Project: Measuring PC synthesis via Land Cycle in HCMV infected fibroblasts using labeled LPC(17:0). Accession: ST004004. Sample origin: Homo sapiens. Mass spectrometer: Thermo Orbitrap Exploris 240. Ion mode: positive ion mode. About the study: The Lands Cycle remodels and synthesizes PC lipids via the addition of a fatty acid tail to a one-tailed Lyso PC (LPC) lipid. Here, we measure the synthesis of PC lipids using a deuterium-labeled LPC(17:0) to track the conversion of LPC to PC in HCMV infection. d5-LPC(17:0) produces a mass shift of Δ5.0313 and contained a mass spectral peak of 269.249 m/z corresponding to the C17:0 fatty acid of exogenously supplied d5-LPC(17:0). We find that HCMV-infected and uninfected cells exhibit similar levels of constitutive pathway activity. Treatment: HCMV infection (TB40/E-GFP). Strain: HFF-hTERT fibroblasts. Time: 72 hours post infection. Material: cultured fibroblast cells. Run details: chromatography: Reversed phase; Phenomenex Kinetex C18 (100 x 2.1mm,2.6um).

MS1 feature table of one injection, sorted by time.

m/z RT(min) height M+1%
723.0492 6.77 4.0e5 -
1226.8089 6.77 2.7e5 -
739.0397 6.77 2.4e5 117
570.4809 6.77 2.1e5 -
793.5421 6.78 8.9e5 47
1406.1436 6.78 5.8e5 76
1612.1119 6.78 4.5e5 -
988.6860 6.78 3.6e5 -
694.6171 6.78 3.6e5 -
1077.3425 6.78 2.9e5 93
743.5852 6.78 2.9e5 -
371.3063 6.78 2.5e5 -
1614.1209 6.78 2.2e5 -
542.4491 6.78 2.2e5 -
493.4288 6.78 2.0e5 -
777.5857 6.79 6.7e5 -
726.0590 6.79 6.4e5 -
235.1692 6.79 2.5e5 -
931.5281 6.80 3.7e5 68
626.2345 6.80 2.4e5 -
715.0657 6.80 1.9e5 -
1074.6907 6.80 1.8e5 -
436.3422 6.80 1.3e5 -
520.5085 6.81 4.2e5 53
794.5921 6.81 3.6e5 -
774.6613 6.81 3.4e5 -
339.2894 6.81 2.1e5 -
625.2363 6.81 2.0e5 -
613.1831 6.81 1.9e5 -
371.2647 6.81 1.7e5 -
740.5206 6.82 9.7e5 -
721.5474 6.82 7.7e5 -
714.5062 6.82 5.8e5 -
636.4961 6.82 5.6e5 -
1052.7092 6.82 4.3e5 71
651.5669 6.82 3.7e5 38
812.5880 6.82 3.0e5 -
674.6302 6.82 2.9e5 -
801.6930 6.82 2.9e5 -
737.5463 6.82 2.1e5 -
778.5902 6.83 2.6e5 -
855.5152 6.83 2.4e5 -
506.4419 6.83 1.6e5 -
868.5904 6.84 3.4e5 -
897.5465 6.84 3.0e5 -
892.5916 6.85 6.0e5 55
918.6071 6.85 4.9e5 44
842.6516 6.85 1.5e5 -
923.5616 6.85 1.4e5 -
282.2790 6.85 1.3e5 -
1261.8143 6.86 9.6e5 64
690.5436 6.86 6.5e5 65
652.6717 6.86 5.6e5 -
792.5527 6.86 5.0e5 -
723.5303 6.86 5.0e5 -
664.4916 6.86 4.6e5 -
1221.9226 6.86 4.5e5 -
1188.9652 6.86 4.4e5 39
935.5615 6.86 4.3e5 -
968.6367 6.86 4.2e5 -
1283.7965 6.86 4.0e5 103
658.5884 6.86 3.8e5 -
802.5364 6.86 3.6e5 59
728.6027 6.86 3.3e5 -
1103.8684 6.86 3.0e5 75
890.5838 6.86 2.9e5 -
653.5508 6.86 2.9e5 -
561.4819 6.86 2.8e5 -
695.7219 6.86 2.5e5 -
701.6380 6.86 2.3e5 -
481.4250 6.86 2.2e5 -
1001.2888 6.86 2.1e5 -
447.3461 6.86 2.1e5 -
792.5786 6.86 1.9e5 -
686.5573 6.86 1.9e5 -
760.5141 6.86 1.8e5 -
381.1672 6.86 1.6e5 -
591.5345 6.86 1.6e5 -
930.6069 6.87 9.4e5 63
702.5077 6.87 4.6e5 -
748.6459 6.87 2.4e5 -
739.6273 6.87 2.3e5 -
804.6087 6.87 2.1e5 -
455.4005 6.87 1.9e5 -
854.5706 6.87 1.9e5 -
570.4813 6.87 1.9e5 -
965.6165 6.87 1.9e5 -
796.5082 6.88 6.4e5 35
912.5651 6.88 3.7e5 62
760.4877 6.88 3.5e5 -
999.2901 6.88 2.9e5 -
735.5730 6.88 2.9e5 -
761.2208 6.88 2.3e5 -
727.0386 6.88 1.9e5 -
497.3816 6.88 1.5e5 -
693.6136 6.89 7.6e5 -
668.6181 6.89 6.0e5 56
806.4916 6.89 2.8e5 -
1212.0394 6.89 2.5e5 -
662.5124 6.89 2.4e5 -
819.5596 6.89 2.3e5 -
593.4665 6.89 2.3e5 -
761.7122 6.89 2.2e5 -
823.5689 6.89 1.8e5 -
969.6406 6.89 1.8e5 -
769.5579 6.90 6.7e5 -
1187.9602 6.90 4.9e5 -
607.4338 6.90 4.4e5 -
747.5623 6.90 4.3e5 -
1000.2879 6.90 3.4e5 -
484.2696 6.90 2.9e5 -
637.5956 6.90 2.7e5 -
687.2019 6.90 2.4e5 -
676.5287 6.90 1.8e5 -
1161.9355 6.90 1.8e5 -
810.5989 6.90 1.7e5 -
689.5317 6.90 1.6e5 -
768.6570 6.90 1.5e5 -
805.6396 6.90 1.5e5 -
784.5097 6.91 8.9e5 59
510.4883 6.91 4.7e5 -
532.4650 6.91 2.3e5 -
413.2662 6.91 2.1e5 -
578.5225 6.91 1.9e5 -
766.5349 6.92 7.5e5 -
998.2893 6.92 3.5e5 -
635.4656 6.92 3.3e5 -
579.4015 6.92 2.9e5 -
1074.3070 6.92 2.8e5 -
595.6045 6.92 2.4e5 -
820.6063 6.92 2.2e5 -
544.4567 6.92 2.1e5 -
551.6322 6.92 2.0e5 -
575.5029 6.92 2.0e5 -
598.5121 6.92 1.8e5 -
858.5261 6.93 4.1e5 -
710.5180 6.93 2.2e5 -
641.5119 6.93 1.9e5 -
786.5989 6.93 1.8e5 -
677.5827 6.94 8.0e5 -
830.5697 6.94 5.0e5 53
539.5418 6.94 3.0e5 -
668.5829 6.94 2.7e5 -
209.1173 6.94 2.7e5 -
714.5888 6.94 2.4e5 -
1343.9309 6.94 2.3e5 -
565.4341 6.94 2.2e5 -
542.4498 6.94 2.1e5 -
1226.8085 6.94 1.9e5 -
672.5796 6.94 1.7e5 -
1159.9284 6.95 5.4e5 -
1249.8151 6.95 5.3e5 82
715.5099 6.95 3.0e5 -
380.3525 6.95 2.4e5 -
678.5427 6.96 4.0e5 -
624.2359 6.96 4.0e5 -
818.5703 6.96 3.4e5 -
635.5442 6.96 2.4e5 -
549.4877 6.97 6.4e5 -
1131.8985 6.97 5.3e5 -
624.6412 6.97 4.1e5 44
767.5365 6.97 4.1e5 -
503.4311 6.97 2.7e5 -
466.2589 6.97 2.0e5 -
741.0536 6.98 4.6e5 70
828.5495 6.98 2.5e5 -
1422.0543 6.99 8.4e5 102
702.5872 6.99 4.5e5 -
820.6657 6.99 4.5e5 -
368.3886 6.99 3.8e5 -
385.3465 6.99 3.8e5 -
1439.0871 6.99 3.3e5 -
1446.0478 6.99 2.9e5 -
697.6524 6.99 2.4e5 -
770.5088 7.00 7.3e5 56
792.6101 7.00 6.0e5 -
810.5255 7.00 5.7e5 -
1160.9324 7.00 4.0e5 -
1394.9989 7.00 3.9e5 -
816.5049 7.00 3.7e5 -
1120.3118 7.00 3.5e5 189
550.4914 7.00 2.8e5 -
684.5905 7.00 2.7e5 -
698.2550 7.00 2.5e5 -
1444.0367 7.01 5.0e5 -
817.5093 7.01 3.8e5 -
1351.0387 7.01 3.4e5 -
530.4224 7.01 2.5e5 -
839.5150 7.02 3.9e5 -
737.5454 7.02 3.2e5 -
790.5495 7.02 3.0e5 -
719.6298 7.03 5.2e5 -
640.5506 7.03 3.7e5 -
1496.0727 7.03 3.1e5 -
679.5121 7.03 2.8e5 -
762.6006 7.04 8.7e5 56
489.4152 7.04 8.4e5 -
1440.8959 7.04 5.8e5 119
1249.9546 7.04 4.7e5 -
716.5572 7.04 4.7e5 -
